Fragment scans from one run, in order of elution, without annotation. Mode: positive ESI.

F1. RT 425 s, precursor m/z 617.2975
• 148.075:100
• 166.086:42
• 301.153:27
• 273.159:15
• 283.143:13
• 149.080:10
• 167.089:10
• 291.173:10
• 180.102:9
• 177.111:9
• 299.137:9
• 168.102:7
• 492.213:7
• 302.157:7
• 133.085:6
• 102.066:6
• 359.181:6
• 124.081:5
• 150.090:5
• 106.065:5
• 345.138:4
• 303.170:4
• 144.077:4
• 284.146:4
• 313.153:4
• 285.123:4
• 136.074:4
• 146.091:4

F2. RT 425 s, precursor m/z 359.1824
• 270.243:100
• 91.056:43
• 222.120:39
• 119.086:38
• 168.103:33
• 103.053:32
• 252.128:30
• 152.032:29
• 240.079:28
• 126.091:27
• 187.055:27
• 171.121:26
• 97.063:25
• 221.052:25
• 137.056:25
• 342.171:25
• 343.698:25
• 219.139:24
• 110.994:24
• 180.105:24
• 243.142:24
• 255.109:24
• 197.134:23
• 195.132:23
• 226.045:23
• 277.226:22
• 341.230:22
• 128.988:22

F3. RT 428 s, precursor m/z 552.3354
• 516.315:100
• 534.324:80
• 357.277:78
• 395.294:71
• 180.100:66
• 396.298:65
• 133.084:57
• 159.113:57
• 145.102:54
• 227.183:48
• 146.092:47
• 517.310:46
• 177.110:44
• 135.117:43
• 215.145:43
• 300.191:42
• 427.274:38
• 124.082:38
• 168.099:37
• 163.147:37
• 473.365:36
• 121.101:34
• 255.209:34
• 536.323:34
• 185.128:34
• 217.127:32
• 189.162:31
• 518.326:31

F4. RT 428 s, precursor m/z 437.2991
• 276.194:100
• 204.174:64
• 267.208:48
• 339.228:37
• 144.078:36
• 321.217:36
• 381.316:31
• 252.113:30
• 180.103:29
• 159.113:28
• 115.076:27
• 131.084:26
• 192.138:26
• 340.226:26
• 309.168:26
• 109.098:25
• 284.093:25
• 149.129:24
• 149.098:24
• 166.160:23
• 125.095:22
• 177.084:22
• 277.199:22
• 265.077:22
• 291.176:22
• 145.084:22
• 251.118:22
• 222.185:21

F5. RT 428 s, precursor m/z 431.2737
• 431.275:100
• 213.163:27
• 315.049:27
• 95.072:26
• 255.207:24
• 301.150:23
• 133.100:22
• 274.160:22
• 135.112:22
• 180.102:21
• 242.119:20
• 230.119:19
• 149.129:19
• 109.101:19
• 256.123:17
• 331.174:17
• 203.175:17
• 183.119:17
• 184.117:17
• 237.139:17
• 355.263:17
• 413.307:15
• 273.118:15
• 429.249:15
• 127.039:14
• 234.803:14
• 261.192:14
• 347.763:14

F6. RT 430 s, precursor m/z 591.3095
• 180.099:100
• 299.173:49
• 470.263:28
• 303.167:27
• 345.180:25
• 347.157:22
• 136.109:19
• 177.109:17
• 301.152:16
• 133.083:16
• 344.167:15
• 300.176:15
• 126.092:14
• 166.085:13
• 102.068:13
• 468.243:13
• 299.136:9
• 146.097:9
• 168.101:9
• 144.075:8
• 424.256:8
• 259.179:8
• 331.158:8
• 299.049:8
• 469.253:7
• 124.080:7
• 152.059:7
• 257.160:7

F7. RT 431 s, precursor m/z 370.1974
• 132.009:100
• 310.179:58
• 324.191:37
• 370.199:33
• 119.084:29
• 158.021:27
• 264.171:27
• 133.099:26
• 116.070:25
• 161.134:23
• 325.195:22
• 148.035:21
• 93.070:21
• 265.166:20
• 105.068:20
• 221.135:19
• 225.155:19
• 145.098:18
• 168.098:18
• 262.164:17
• 254.200:17
• 107.083:16
• 213.161:16
• 195.112:15
• 189.160:14
• 131.085:14
• 355.260:14
• 229.120:14

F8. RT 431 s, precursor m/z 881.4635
• 464.208:100
• 589.289:39
• 465.208:31
• 255.145:28
• 347.149:28
• 180.098:27
• 881.459:25
• 590.296:22
• 293.177:17
• 595.338:16
• 166.081:16
• 756.371:15
• 169.100:15
• 181.050:15
• 136.073:15
• 466.217:15
• 188.101:15
• 593.321:14
• 343.160:14
• 285.122:13
• 124.075:13
• 168.096:13
• 422.227:13
• 256.151:13
• 879.460:13
• 633.302:12
• 470.250:12
• 257.063:12

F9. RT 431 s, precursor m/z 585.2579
• 297.117:100
• 583.244:60
• 298.120:32
• 585.258:25
• 133.082:17
• 299.129:17
• 180.098:14
• 343.121:11
• 253.125:11
• 285.115:11
• 102.067:8
• 166.086:8
• 297.158:8
• 177.108:8
• 168.097:7
• 221.137:6
• 188.100:6
• 124.076:6
• 284.101:6
• 251.115:6
• 293.176:6
• 146.090:6
• 462.188:6
• 139.034:6
• 144.076:6
• 227.112:5
• 254.132:5
• 270.115:5

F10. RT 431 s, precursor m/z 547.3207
• 180.097:100
• 257.159:31
• 422.232:28
• 303.163:20
• 124.075:18
• 547.324:17
• 134.094:17
• 297.157:16
• 133.085:13
• 298.161:12
• 177.108:11
• 255.146:11
• 545.327:10
• 102.067:10
• 256.141:9
• 181.104:9
• 511.290:8
• 420.221:7
• 155.095:7
• 277.076:7
• 167.085:7
• 243.148:6
• 164.063:6
• 119.044:6
• 300.179:6
• 305.173:6
• 225.130:6
• 299.174:6

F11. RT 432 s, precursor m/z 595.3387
• 180.099:100
• 470.255:41
• 595.338:28
• 345.175:25
• 303.166:16
• 181.102:14
• 471.257:12
• 133.087:11
• 299.169:9
• 124.076:8
• 301.149:8
• 166.083:8
• 102.070:7
• 346.175:6
• 293.177:6
• 304.169:5
• 468.249:5
• 344.167:5
• 343.156:4
• 177.052:4
• 192.097:3
• 146.096:3
• 168.058:3
• 305.180:3
• 136.073:3
• 126.088:3
• 177.111:3
• 136.111:3

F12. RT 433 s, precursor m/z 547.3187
• 180.098:100
• 422.235:26
• 134.095:23
• 257.158:22
• 303.162:18
• 423.235:16
• 255.146:13
• 181.100:10
• 133.085:10
• 256.154:9
• 272.151:9
• 304.171:9
• 168.097:8
• 124.077:8
• 144.076:7
• 420.221:6
• 299.168:5
• 254.134:5
• 545.335:5
• 243.137:5
• 174.068:5
• 166.081:5
• 111.069:5
• 177.112:4
• 153.064:4
• 258.163:4
• 150.088:4
• 187.086:4

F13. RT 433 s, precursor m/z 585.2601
• 297.118:100
• 583.244:62
• 124.076:35
• 585.266:35
• 298.123:34
• 180.099:33
• 102.063:28
• 133.082:21
• 177.107:21
• 146.090:21
• 299.133:17
• 144.074:16
• 188.096:15
• 166.082:15
• 253.127:15
• 461.056:12
• 253.092:12
• 350.147:12
• 451.196:12
• 344.160:11
• 299.050:11
• 145.099:11
• 155.071:11
• 300.142:11
• 465.217:11
• 227.116:10
• 466.330:10
• 279.112:10

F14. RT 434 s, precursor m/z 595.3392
• 180.099:100
• 470.256:44
• 345.175:28
• 595.341:27
• 471.262:17
• 303.166:15
• 181.101:13
• 124.079:12
• 344.167:10
• 301.152:9
• 166.084:9
• 304.166:6
• 472.266:6
• 593.329:5
• 299.130:5
• 108.082:5
• 343.161:4
• 305.178:4
• 152.053:4
• 346.179:4
• 168.101:4
• 102.066:4
• 207.061:3
• 177.107:3
• 126.091:3
• 347.172:3
• 466.196:3
• 192.100:3

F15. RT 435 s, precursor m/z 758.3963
• 180.099:100
• 303.165:93
• 468.241:81
• 343.161:53
• 344.166:46
• 304.171:29
• 633.317:18
• 470.250:16
• 166.084:16
• 345.166:16
• 444.222:15
• 332.173:14
• 634.342:14
• 147.043:14
• 301.139:14
• 254.134:14
• 330.160:13
• 137.028:13
• 575.259:13
• 469.243:12
• 194.121:12
• 124.071:12
• 293.193:12
• 315.155:11
• 466.231:11
• 487.918:11
• 302.173:11
• 325.148:11

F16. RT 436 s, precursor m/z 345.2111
• 285.191:100
• 284.195:39
• 146.058:37
• 345.211:30
• 147.054:28
• 286.194:24
• 184.072:21
• 161.067:18
• 219.072:15
• 206.064:15
• 172.037:14
• 185.069:12
• 187.084:12
• 216.062:10
• 170.057:10
• 198.086:8
• 199.083:8
• 240.228:7
• 207.072:6
• 160.061:6
• 201.061:6
• 201.099:6
• 287.194:6
• 205.060:5
• 215.079:5
• 162.051:5
• 283.212:5
• 282.178:4

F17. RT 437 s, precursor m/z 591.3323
• 180.098:100
• 301.148:25
• 299.169:11
• 470.256:10
• 303.164:10
• 181.100:9
• 347.154:7
• 345.175:6
• 136.110:5
• 305.181:4
• 259.176:4
• 302.152:4
• 468.241:3
• 133.086:3
• 300.175:3
• 348.158:3
• 344.170:3
• 591.336:3
• 343.160:3
• 144.100:2
• 177.105:2

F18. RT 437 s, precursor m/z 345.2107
• 285.191:100
• 146.057:53
• 284.195:51
• 206.063:32
• 345.210:30
• 219.072:30
• 147.053:25
• 184.072:18
• 286.195:18
• 216.063:18
• 160.061:16
• 162.052:14
• 161.067:13
• 172.037:13
• 187.083:11
• 170.056:10
• 201.062:10
• 200.091:10
• 185.072:10
• 163.055:8
• 207.072:8
• 215.078:7
• 198.048:7
• 205.057:7
• 172.074:7
• 199.083:7
• 222.118:6
• 202.042:6

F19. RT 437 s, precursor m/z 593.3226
• 180.098:100
• 301.148:25
• 299.169:19
• 470.256:17
• 181.101:16
• 347.153:12
• 303.165:11
• 345.172:9
• 136.110:7
• 468.240:6
• 259.175:6
• 300.175:5
• 124.075:5
• 302.152:5
• 471.261:4
• 168.062:4
• 126.087:4
• 424.248:4
• 344.162:4
• 122.059:3
• 348.157:3
• 138.088:3
• 166.084:2
• 346.177:2
• 134.092:2
• 133.085:2
• 343.157:2

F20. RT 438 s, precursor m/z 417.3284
• 295.138:100
• 166.082:42
• 381.305:33
• 159.113:32
• 149.128:24
• 399.314:22
• 161.128:21
• 130.064:20
• 255.202:20
• 145.097:20
• 180.099:19
• 173.128:16
• 135.117:16
• 133.102:15
• 185.131:14
• 357.268:14
• 147.113:14
• 201.160:13
• 119.083:13
• 213.160:13
• 400.323:13
• 109.101:12
• 215.175:12
• 253.190:12
• 227.174:11
• 146.105:11
• 195.133:10
• 157.094:10

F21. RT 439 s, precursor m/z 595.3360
• 180.098:100
• 303.164:22
• 181.100:12
• 470.255:11
• 299.171:8
• 345.174:8
• 301.149:6
• 595.339:6
• 136.109:5
• 344.165:5
• 343.159:5
• 304.165:4
• 124.075:4
• 347.154:4
• 468.240:4
• 471.261:3
• 305.179:2
• 259.174:2
• 469.252:2

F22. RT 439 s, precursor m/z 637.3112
• 345.137:100
• 346.142:20
• 180.098:18
• 347.143:3
• 181.101:3
• 327.129:2

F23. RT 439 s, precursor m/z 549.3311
• 180.098:100
• 257.160:41
• 134.094:23
• 181.102:14
• 258.161:6
• 132.078:5
• 299.169:4
• 255.143:4
• 305.180:3
• 166.082:3
• 150.087:3
• 124.075:2
• 138.088:2
• 245.162:2
• 256.144:2
• 144.076:2
• 135.097:2

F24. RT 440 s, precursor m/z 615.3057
• 313.145:100
• 202.079:58
• 325.145:54
• 168.098:43
• 198.054:30
• 180.099:27
• 293.180:25
• 615.302:23
• 180.044:20
• 314.148:16
• 194.113:13
• 323.128:13
• 315.155:11
• 124.072:10
• 203.082:10
• 326.149:9
• 144.072:9
• 169.102:8
• 133.082:8
• 199.057:8
• 294.183:8
• 146.053:7
• 329.091:7
• 166.087:7
• 490.224:7
• 311.130:6
• 181.048:6
• 433.200:6

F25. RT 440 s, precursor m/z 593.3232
• 180.099:100
• 303.164:39
• 181.101:11
• 343.159:11
• 304.168:8
• 468.240:7
• 344.164:6
• 124.074:6
• 470.254:6
• 345.174:5
• 301.149:4
• 305.176:3

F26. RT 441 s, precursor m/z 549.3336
• 180.098:100
• 257.159:43
• 134.094:19
• 258.163:14
• 181.102:13
• 424.254:4
• 150.089:4
• 124.074:4
• 422.228:4
• 547.341:3
• 245.163:3
• 133.086:3
• 305.181:3
• 132.078:3
• 138.087:3
• 135.098:3
• 166.082:2
• 120.078:2
• 299.171:2

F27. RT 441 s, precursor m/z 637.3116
• 345.138:100
• 180.098:28
• 346.141:22
• 181.103:6
• 133.085:4
• 166.084:4
• 347.145:4
• 315.161:3
• 202.077:3
• 327.128:2
• 432.678:2
• 635.306:2
• 102.068:2
• 126.088:2

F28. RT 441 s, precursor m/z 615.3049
• 313.146:100
• 202.080:72
• 325.146:55
• 315.161:27
• 314.150:21
• 615.306:19
• 180.098:14
• 203.084:10
• 326.148:9
• 146.056:9
• 180.045:8
• 198.053:7
• 293.181:7
• 327.162:6
• 168.099:6
• 281.157:6
• 102.064:5
• 490.221:5
• 492.257:4
• 190.081:4
• 323.123:4
• 316.165:4
• 367.154:4
• 204.084:3
• 148.070:3
• 329.088:3
• 166.090:3
• 188.062:3

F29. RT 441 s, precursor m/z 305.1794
• 180.097:100
• 120.077:57
• 181.098:34
• 124.075:22
• 243.148:21
• 173.090:20
• 149.091:19
• 303.198:17
• 121.088:16
• 229.202:15
• 145.061:15
• 147.116:14
• 168.096:14
• 162.085:14
• 105.074:14
• 120.013:14
• 146.949:14
• 197.038:13
• 216.129:13
• 135.089:13
• 145.096:13
• 138.094:12
• 196.082:12
• 266.142:12
• 93.068:12
• 123.101:12
• 213.110:12
• 291.083:12

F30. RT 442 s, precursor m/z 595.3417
• 180.100:100
• 303.166:29
• 181.102:11
• 304.169:6
• 470.257:5
• 305.180:4
• 345.175:3
• 124.074:3

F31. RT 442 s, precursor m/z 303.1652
• 180.100:100
• 201.074:20
• 165.127:19
• 207.171:19
• 149.090:19
• 105.068:16
• 159.074:15
• 225.119:14
• 195.115:14
• 45.036:14
• 91.054:13
• 130.099:13
• 107.026:13
• 160.121:12
• 163.147:12
• 170.989:12
• 93.068:12
• 95.083:12
• 173.926:12
• 174.130:12
• 183.052:12
• 203.174:12
• 215.101:12
• 203.080:12
• 210.008:12
• 133.103:12
• 134.095:12
• 213.087:12

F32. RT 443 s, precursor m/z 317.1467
• 180.099:100
• 206.045:70
• 222.039:59
• 204.030:46
• 224.055:38
• 181.103:37
• 240.048:32
• 121.087:30
• 160.039:25
• 124.070:24
• 120.079:24
• 315.083:18
• 138.091:17
• 242.066:17
• 162.059:15
• 178.053:15
• 253.127:14
• 287.140:14
• 315.340:14
• 135.116:13
• 200.125:13
• 124.123:13
• 194.089:12
• 315.146:12
• 223.051:12
• 240.084:12
• 162.086:12
• 233.174:12

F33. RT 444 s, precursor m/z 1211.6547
• 617.326:100
• 618.327:43
• 313.149:29
• 325.149:21
• 315.163:11
• 619.331:11
• 327.164:5
• 314.151:5
• 326.151:4
• 202.080:3
• 615.305:3
• 316.167:2

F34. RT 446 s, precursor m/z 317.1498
• 180.098:100
• 206.047:68
• 240.048:30
• 224.059:28
• 138.089:26
• 204.027:24
• 120.078:23
• 180.134:16
• 181.102:16
• 178.052:15
• 222.041:15
• 159.114:14
• 166.086:14
• 256.059:14
• 135.105:13
• 315.083:13
• 315.336:13
• 205.030:13
• 222.067:12
• 149.025:11
• 198.046:11
• 242.073:11
• 175.077:10
• 250.140:10
• 249.148:10
• 126.092:10
• 287.246:10
• 161.130:10

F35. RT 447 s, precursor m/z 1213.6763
• 619.345:100
• 617.328:48
• 315.167:37
• 620.348:33
• 618.332:22
• 327.166:17
• 615.314:13
• 313.152:13
• 202.083:8
• 316.169:8
• 325.150:7
• 621.351:6
• 616.316:6
• 314.154:3
• 328.169:3

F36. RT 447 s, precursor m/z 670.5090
• 670.507:100
• 432.366:28
• 388.340:27
• 476.392:16
• 180.101:16
• 520.421:15
• 477.397:12
• 433.371:9
• 168.102:6
• 181.103:6
• 300.282:6
• 257.130:6
• 432.450:6
• 303.174:5
• 144.077:5
• 124.076:5
• 177.108:4
• 304.176:4
• 382.203:4
• 521.417:4
• 256.260:4
• 546.192:4
• 595.339:4
• 152.078:4
• 155.099:3
• 159.100:3
• 345.172:3
• 476.470:3

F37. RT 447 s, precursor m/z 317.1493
• 180.101:100
• 206.046:48
• 224.059:32
• 242.067:21
• 138.090:16
• 222.041:16
• 121.099:13
• 133.099:13
• 181.103:13
• 107.084:11
• 147.114:11
• 256.071:11
• 245.226:10
• 120.083:9
• 204.031:9
• 225.062:9
• 109.100:8
• 198.078:8
• 121.084:8
• 151.115:7
• 105.066:7
• 95.088:6
• 162.088:6
• 178.052:6
• 124.080:6
• 159.113:6
• 139.109:6
• 72.056:6

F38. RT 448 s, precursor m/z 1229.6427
• 635.310:100
• 510.225:38
• 636.315:30
• 633.294:28
• 456.214:15
• 511.228:13
• 1229.645:12
• 349.139:11
• 631.278:9
• 634.300:8
• 367.151:7
• 331.131:7
• 637.312:7
• 508.209:6
• 180.101:5
• 512.228:4
• 1227.616:4
• 466.232:4
• 305.184:4
• 632.280:3
• 385.141:3
• 591.312:3
• 347.131:3
• 350.146:2
• 633.379:2
• 457.227:2
• 927.489:2
• 306.188:2

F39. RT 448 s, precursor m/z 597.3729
• 180.107:100
• 181.106:76
• 305.188:24
• 126.092:13
• 303.170:10
• 306.189:8
• 138.091:6
• 182.107:6
• 120.081:3
• 304.173:3
• 470.265:2
• 121.088:2

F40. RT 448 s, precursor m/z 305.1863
• 180.101:100
• 181.105:27
• 121.089:22
• 120.076:20
• 109.889:11
• 181.131:11
• 160.126:11
• 228.196:11
• 256.940:10
• 138.090:10
• 134.094:10
• 239.124:10
• 108.085:9
• 231.223:9
• 150.085:9
• 95.088:9
• 144.093:8
• 110.110:8
• 205.156:8
• 303.179:8
• 122.097:8
• 290.085:8
• 199.075:7
• 287.245:7
• 146.107:7
• 171.116:7
• 231.151:7
• 143.050:7

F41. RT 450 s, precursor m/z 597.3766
• 180.108:100
• 181.107:85
• 305.189:34
• 126.092:15
• 303.172:11
• 306.190:9
• 182.108:6
• 138.092:6
• 120.082:3
• 121.088:3
• 304.174:3
• 470.267:2
• 162.092:2
• 168.102:2

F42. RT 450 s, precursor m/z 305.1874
• 180.103:100
• 138.094:31
• 126.092:23
• 182.110:20
• 121.089:17
• 109.099:15
• 180.029:14
• 219.095:14
• 133.098:13
• 135.107:13
• 104.067:12
• 114.066:12
• 124.078:12
• 178.132:12
• 231.095:12
• 155.006:12
• 177.078:12
• 137.097:11
• 131.092:11
• 123.117:11
• 157.097:11
• 257.196:11
• 159.114:11
• 181.108:10
• 190.164:10
• 167.056:10
• 215.144:10
• 147.078:10

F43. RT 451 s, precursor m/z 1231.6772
• 635.318:100
• 1231.673:48
• 510.232:46
• 636.320:40
• 456.221:17
• 633.301:13
• 511.233:13
• 367.158:11
• 349.146:11
• 637.325:9
• 1229.653:7
• 457.223:6
• 634.303:6
• 331.135:6
• 385.144:4
• 466.245:3
• 512.237:3
• 180.103:3
• 927.508:3
• 350.152:2
• 508.223:2
• 368.160:2
• 458.220:2
• 315.170:2
• 403.162:2
• 639.308:2

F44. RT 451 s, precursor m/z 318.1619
• 180.102:100
• 206.050:75
• 224.059:44
• 181.106:22
• 242.067:21
• 120.081:16
• 138.092:15
• 207.053:13
• 137.059:12
• 170.053:11
• 121.092:11
• 145.100:10
• 162.063:10
• 178.056:10
• 187.149:10
• 225.065:10
• 135.113:9
• 165.095:8
• 199.081:8
• 210.043:8
• 152.036:8
• 226.065:8
• 173.084:7
• 180.073:7
• 192.132:7
• 123.045:7
• 136.111:7
• 139.059:7

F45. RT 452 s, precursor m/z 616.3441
• 315.171:100
• 202.085:61
• 180.103:41
• 327.170:34
• 148.075:14
• 316.173:11
• 313.156:8
• 510.235:6
• 181.106:5
• 367.157:5
• 349.145:5
• 203.089:3
• 331.131:3
• 456.221:3
• 305.185:3
• 325.153:3
• 283.179:3
• 385.148:2
• 328.174:2
• 314.156:2

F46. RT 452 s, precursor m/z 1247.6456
• 651.289:100
• 652.293:40
• 653.293:24
• 649.280:15
• 650.286:11
• 655.290:8
• 654.291:5
• 472.190:4
• 180.103:3
• 365.121:2
• 524.197:2

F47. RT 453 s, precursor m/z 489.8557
• 300.294:100
• 432.374:78
• 288.255:75
• 476.397:70
• 477.404:69
• 332.280:68
• 344.315:66
• 238.257:65
• 256.266:62
• 388.348:58
• 180.104:49
• 240.269:49
• 205.159:49
• 302.272:47
• 260.224:42
• 201.167:40
• 212.236:40
• 219.177:40
• 149.096:39
• 173.132:38
• 187.148:36
• 274.237:34
• 319.267:33
• 236.241:32
• 256.228:31
• 390.331:31
• 189.164:30
• 301.293:30

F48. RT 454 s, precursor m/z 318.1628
• 180.103:100
• 206.049:52
• 224.063:33
• 242.071:33
• 107.090:31
• 137.063:24
• 119.085:22
• 161.136:20
• 120.080:20
• 133.103:17
• 109.062:17
• 222.043:17
• 97.066:15
• 181.108:13
• 121.091:13
• 152.035:12
• 135.119:12
• 57.029:12
• 147.120:11
• 173.131:11
• 131.093:10
• 249.146:10
• 91.056:10
• 170.042:10
• 230.094:10
• 257.071:10
• 139.118:10
• 178.056:10

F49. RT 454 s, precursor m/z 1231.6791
• 635.319:100
• 510.233:57
• 1231.683:57
• 636.324:37
• 633.300:24
• 456.223:17
• 367.159:13
• 1229.667:13
• 511.238:12
• 349.146:10
• 634.250:10
• 637.322:10
• 180.103:7
• 634.309:6
• 508.222:5
• 331.135:5
• 199.100:5
• 350.149:5
• 512.241:5
• 619.347:4
• 466.236:4
• 639.310:4
• 509.217:4
• 332.142:4
• 454.210:4
• 155.072:4
• 939.507:4
• 315.171:3

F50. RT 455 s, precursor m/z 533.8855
• 180.105:100
• 302.274:75
• 520.427:75
• 256.267:74
• 332.283:68
• 432.373:61
• 476.400:52
• 388.342:50
• 346.304:46
• 531.370:44
• 531.328:43
• 133.084:42
• 477.405:41
• 132.103:39
• 288.250:38
• 130.069:37
• 322.115:36
• 344.322:35
• 521.431:35
• 168.105:34
• 166.086:33
• 300.287:32
• 240.270:32
• 233.071:31
• 408.226:30
• 514.367:30
• 413.313:30
• 139.039:29

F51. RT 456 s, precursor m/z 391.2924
• 355.271:100
• 161.133:78
• 147.119:75
• 145.104:67
• 133.103:65
• 119.087:64
• 255.214:54
• 327.276:52
• 175.149:49
• 159.119:46
• 337.259:39
• 135.117:38
• 121.100:38
• 213.171:37
• 195.143:37
• 215.182:37
• 227.183:35
• 131.085:33
• 199.148:33
• 229.166:32
• 309.260:30
• 353.251:30
• 389.275:28
• 149.136:26
• 173.136:26
• 143.088:25
• 163.155:25
• 163.118:24

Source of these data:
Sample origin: Homo sapiens
MS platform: maXis
Study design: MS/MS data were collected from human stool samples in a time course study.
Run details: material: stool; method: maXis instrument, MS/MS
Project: Human Stool Study from Human Stool
